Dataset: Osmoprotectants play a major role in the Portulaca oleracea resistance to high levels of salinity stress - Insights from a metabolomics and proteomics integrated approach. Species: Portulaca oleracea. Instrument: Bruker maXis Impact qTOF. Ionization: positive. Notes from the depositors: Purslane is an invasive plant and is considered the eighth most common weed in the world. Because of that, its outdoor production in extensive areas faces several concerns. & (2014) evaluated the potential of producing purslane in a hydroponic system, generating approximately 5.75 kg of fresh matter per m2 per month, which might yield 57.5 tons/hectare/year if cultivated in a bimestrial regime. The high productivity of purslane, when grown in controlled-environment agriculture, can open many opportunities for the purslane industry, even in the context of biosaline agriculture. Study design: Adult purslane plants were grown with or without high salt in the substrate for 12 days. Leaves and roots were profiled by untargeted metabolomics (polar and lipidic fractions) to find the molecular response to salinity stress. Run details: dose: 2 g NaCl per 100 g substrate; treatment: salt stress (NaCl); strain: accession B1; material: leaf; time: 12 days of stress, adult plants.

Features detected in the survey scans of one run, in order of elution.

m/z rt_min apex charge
341.304 2.08 9.6e2 -
1031.033 2.08 8.2e2 -
775.535 2.08 2.2e3 1
990.500 2.08 1.9e3 1
1021.540 2.08 1.7e3 1
957.064 2.08 1.3e3 -
1111.513 2.08 1.2e3 1
959.207 2.08 1.2e3 -
955.394 2.08 1.2e3 -
1111.463 2.08 8.2e2 -
1043.524 2.09 2.0e3 1
1163.531 2.09 1.6e3 -
1101.500 2.09 1.2e3 1
772.548 2.09 1.1e3 -
1231.516 2.09 8.3e2 -
1039.511 2.09 8.0e2 -
851.547 2.10 2.2e3 1
1127.476 2.10 1.2e3 -
1126.474 2.10 1.0e3 -
307.263 2.11 1.3e3 -
1065.500 2.11 8.1e2 -
839.098 2.12 1.0e3 -
855.498 2.13 1.8e3 1
599.409 2.13 9.2e2 -
409.331 2.13 8.6e2 -
362.926 2.13 1.2e3 -
435.348 2.13 1.2e3 -
324.152 2.13 1.0e3 -
877.480 2.13 9.1e2 -
570.439 2.15 9.9e2 -
751.535 2.16 8.8e2 -
718.449 2.17 9.5e2 -
758.883 2.18 8.6e2 -
695.465 2.18 1.3e3 1
509.848 2.18 1.1e3 -
739.428 2.18 1.0e3 -
739.537 2.18 9.2e2 -
597.488 2.18 8.8e2 -
717.447 2.19 1.4e3 -
935.568 2.19 8.4e2 -
